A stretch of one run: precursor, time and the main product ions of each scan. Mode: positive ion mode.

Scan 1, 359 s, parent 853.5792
853.5879 = 100%
851.0596 = 9%
850.0517 = 12%
824.1599 = 9%
810.7817 = 7%
809.0079 = 10%
808.0001 = 29%
714.6481 = 7%
664.7830 = 7%
572.0386 = 8%
365.1490 = 14%
346.9736 = 7%
185.9480 = 11%
140.0677 = 7%

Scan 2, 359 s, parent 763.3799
665.3134 = 5%
571.1200 = 6%
435.0909 = 7%
422.2345 = 19%
422.1984 = 8%
421.2344 = 100%
420.1863 = 10%
419.1881 = 17%
391.0784 = 4%
366.1420 = 5%
365.1326 = 29%
337.1103 = 5%
321.1447 = 8%
146.9849 = 6%

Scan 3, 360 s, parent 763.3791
479.0771 = 5%
437.0849 = 6%
436.0968 = 9%
435.0821 = 7%
422.2346 = 12%
421.2347 = 100%
421.1943 = 8%
420.1988 = 17%
419.1812 = 33%
419.1086 = 4%
399.1089 = 6%
366.1432 = 16%
365.1374 = 38%
321.1504 = 5%

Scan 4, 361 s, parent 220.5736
218.0766 = 10%
216.0173 = 8%
215.0206 = 55%
209.0624 = 16%
209.0275 = 10%
201.0112 = 7%
200.9889 = 7%
197.0098 = 13%
164.0793 = 10%
163.0767 = 18%
147.1164 = 7%
146.1139 = 10%
118.9175 = 8%
105.0347 = 100%

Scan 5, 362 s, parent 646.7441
479.6565 = 6%
365.1451 = 7%
337.1030 = 100%
322.1929 = 6%
265.1631 = 18%
249.1915 = 7%
243.1587 = 6%
235.8159 = 6%
177.1143 = 10%
165.0913 = 12%
155.0974 = 10%
133.0847 = 16%
118.9211 = 7%
89.0578 = 8%

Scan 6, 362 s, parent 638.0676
636.4144 = 45%
636.0762 = 67%
375.6868 = 34%
337.1053 = 33%
329.8622 = 35%
291.2249 = 42%
253.1449 = 36%
247.2081 = 75%
243.1251 = 41%
221.1394 = 83%
210.1216 = 46%
177.1052 = 32%
149.1031 = 42%
133.0861 = 100%

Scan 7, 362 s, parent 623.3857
623.3842 = 95%
621.4035 = 73%
617.3665 = 70%
451.2223 = 88%
367.8786 = 58%
365.1360 = 99%
254.1544 = 60%
232.1379 = 65%
221.1348 = 90%
199.1267 = 100%
166.0912 = 69%
134.0880 = 60%
133.0881 = 80%
89.0610 = 53%

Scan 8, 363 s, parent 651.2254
630.3804 = 2%
338.1041 = 22%
337.1054 = 100%
325.2108 = 2%
295.1407 = 3%
247.2107 = 2%
163.1144 = 3%
144.0758 = 3%
133.0813 = 3%
127.1344 = 2%
89.0588 = 2%

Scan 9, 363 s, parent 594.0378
588.3745 = 81%
586.7070 = 38%
540.0009 = 37%
495.2437 = 37%
337.0970 = 37%
291.2307 = 54%
210.1218 = 56%
188.0990 = 40%
177.1115 = 61%
166.0897 = 41%
153.0872 = 35%
134.0899 = 36%
133.0848 = 100%
89.0589 = 90%

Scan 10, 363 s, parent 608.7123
608.7063 = 98%
606.7162 = 38%
495.2503 = 62%
451.2277 = 62%
265.1682 = 52%
247.2117 = 39%
243.1168 = 41%
232.1324 = 100%
144.0769 = 54%
133.0845 = 59%
121.0642 = 47%
102.0647 = 52%
89.0614 = 71%
85.1007 = 38%

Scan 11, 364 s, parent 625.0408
623.3752 = 70%
623.0412 = 49%
622.0274 = 59%
621.9789 = 40%
593.3415 = 28%
451.2289 = 28%
407.2048 = 36%
365.1255 = 29%
273.2335 = 27%
247.2054 = 39%
163.1151 = 30%
133.0872 = 33%
124.0823 = 27%
89.0583 = 100%

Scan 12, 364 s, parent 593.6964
593.6893 = 100%
592.0441 = 29%
588.0106 = 40%
495.2569 = 25%
320.1802 = 22%
221.1363 = 40%
188.1023 = 27%
166.0925 = 32%
144.0803 = 32%
133.0845 = 57%
127.1489 = 44%
89.0601 = 54%
87.0414 = 23%
85.1035 = 48%

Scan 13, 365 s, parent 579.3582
577.6968 = 34%
573.6804 = 33%
571.6929 = 47%
447.2602 = 28%
291.2360 = 34%
254.1436 = 31%
177.1146 = 46%
165.0966 = 37%
155.0998 = 45%
133.0867 = 70%
127.1488 = 47%
121.0632 = 39%
89.0614 = 100%
85.1000 = 47%

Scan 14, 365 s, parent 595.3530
595.3499 = 100%
593.6910 = 36%
593.3401 = 13%
592.3779 = 10%
588.6838 = 12%
571.3447 = 10%
563.9985 = 13%
355.2332 = 10%
267.1792 = 11%
232.1298 = 11%
188.1072 = 10%
133.0848 = 14%
89.0602 = 26%
85.0998 = 10%

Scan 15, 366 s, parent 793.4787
793.4771 = 100%
791.4982 = 62%
790.9997 = 45%
790.4648 = 8%
789.5175 = 7%
783.0080 = 7%
746.4401 = 7%
727.9341 = 6%
247.2052 = 9%
221.1348 = 7%
177.1138 = 10%
144.0766 = 6%
133.0841 = 24%
102.0662 = 7%

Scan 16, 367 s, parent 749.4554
749.4476 = 100%
747.4756 = 41%
747.4014 = 4%
746.9693 = 59%
738.9528 = 3%
738.4618 = 6%
291.2292 = 4%
265.1631 = 4%
247.2081 = 7%
177.1146 = 5%
175.0963 = 3%
133.0876 = 9%
89.0603 = 5%
87.0424 = 3%

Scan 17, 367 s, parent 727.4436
727.4377 = 100%
725.4594 = 26%
724.9651 = 35%
716.4372 = 6%
451.2303 = 4%
407.2004 = 4%
291.2318 = 6%
247.2047 = 7%
243.1480 = 4%
177.1105 = 4%
144.0796 = 6%
133.0853 = 8%
89.0591 = 12%
87.0428 = 3%

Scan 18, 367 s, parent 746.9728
746.9680 = 100%
744.9883 = 25%
744.4935 = 21%
735.9762 = 10%
451.2337 = 11%
407.2074 = 8%
291.2331 = 16%
265.1686 = 9%
247.2023 = 9%
177.1111 = 16%
175.0924 = 10%
144.0779 = 13%
133.0875 = 42%
89.0584 = 23%

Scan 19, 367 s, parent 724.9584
724.9546 = 100%
722.9795 = 16%
722.4800 = 27%
451.2311 = 8%
407.1960 = 7%
247.2081 = 15%
243.1498 = 7%
177.1107 = 18%
166.0894 = 11%
165.0971 = 8%
144.0797 = 8%
133.0852 = 24%
89.0607 = 19%
85.0979 = 7%

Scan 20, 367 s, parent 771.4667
771.4647 = 100%
769.4955 = 44%
768.9856 = 61%
768.8826 = 4%
768.4583 = 5%
495.2639 = 5%
337.1047 = 4%
291.2293 = 6%
221.1411 = 4%
177.1093 = 7%
144.0770 = 4%
133.0842 = 8%
117.0898 = 6%
89.0595 = 9%

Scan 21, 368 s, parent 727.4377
727.4381 = 100%
725.4627 = 19%
724.9586 = 39%
716.9426 = 7%
716.4498 = 3%
451.2258 = 3%
291.2303 = 5%
247.2085 = 4%
221.1362 = 6%
210.1250 = 3%
199.1233 = 3%
177.1091 = 3%
133.0852 = 14%
89.0585 = 3%

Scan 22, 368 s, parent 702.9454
702.9476 = 100%
700.4738 = 34%
694.4423 = 16%
691.9551 = 17%
365.1360 = 14%
291.2300 = 16%
247.2041 = 10%
243.1518 = 9%
221.1268 = 9%
177.1128 = 21%
133.0852 = 26%
124.0785 = 11%
121.0676 = 12%
89.0586 = 26%

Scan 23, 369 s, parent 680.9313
680.9323 = 91%
678.9512 = 13%
678.4511 = 31%
678.4052 = 15%
677.4252 = 13%
672.4232 = 18%
366.1346 = 14%
365.1367 = 100%
338.1039 = 14%
337.1054 = 51%
265.1642 = 12%
133.0843 = 30%
121.0641 = 14%
89.0611 = 19%

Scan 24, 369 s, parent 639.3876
639.3851 = 100%
637.4135 = 17%
636.9009 = 20%
628.8946 = 7%
628.3912 = 5%
291.2325 = 4%
247.2070 = 5%
221.1344 = 4%
199.1235 = 5%
177.1109 = 10%
133.0854 = 14%
122.0672 = 3%
121.0645 = 5%
89.0603 = 7%

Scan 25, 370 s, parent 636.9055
636.9077 = 100%
634.9305 = 24%
634.4256 = 19%
628.8958 = 13%
628.3896 = 22%
407.2118 = 10%
291.2336 = 18%
247.2058 = 15%
243.1540 = 10%
188.1048 = 16%
177.1145 = 18%
147.0801 = 9%
133.0858 = 31%
89.0610 = 26%

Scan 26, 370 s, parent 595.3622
595.3541 = 100%
593.3769 = 11%
592.8782 = 16%
584.8677 = 5%
584.3648 = 5%
532.8188 = 5%
451.2341 = 5%
291.2290 = 4%
247.2044 = 6%
221.1390 = 4%
177.1091 = 4%
165.0911 = 4%
133.0878 = 6%
89.0601 = 9%

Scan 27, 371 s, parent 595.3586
595.3581 = 100%
593.3751 = 16%
592.8931 = 9%
592.3528 = 7%
585.3835 = 7%
584.3688 = 6%
521.2943 = 5%
221.1396 = 8%
199.0305 = 5%
174.0752 = 5%
166.0890 = 7%
133.0837 = 16%
124.0898 = 5%
89.0610 = 12%

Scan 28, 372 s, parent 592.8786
592.8843 = 100%
590.4023 = 28%
584.8618 = 24%
552.3280 = 21%
298.1701 = 23%
276.1559 = 21%
147.0775 = 29%
142.9374 = 19%
133.0872 = 87%
121.0658 = 30%
119.0876 = 23%
117.0893 = 20%
89.0598 = 45%
80.0563 = 27%

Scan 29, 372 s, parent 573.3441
573.3442 = 100%
571.3651 = 15%
570.8654 = 30%
562.8627 = 21%
499.2876 = 11%
499.2349 = 10%
397.2617 = 6%
365.1347 = 7%
337.0989 = 15%
297.1705 = 7%
261.1077 = 13%
177.1139 = 10%
158.9328 = 6%
133.0868 = 11%

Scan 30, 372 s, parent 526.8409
525.2822 = 44%
524.3596 = 55%
518.8348 = 82%
518.3342 = 79%
516.3616 = 44%
386.6544 = 44%
342.2064 = 50%
292.2332 = 57%
259.1541 = 45%
209.1384 = 50%
166.0932 = 46%
144.0975 = 54%
133.0860 = 100%
89.0591 = 45%

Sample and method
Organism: Homo sapiens
Mass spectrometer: maXis
Sample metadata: material: feces
Project: Danone fermentation study
Tags: fecal, fermentation, fermented foods
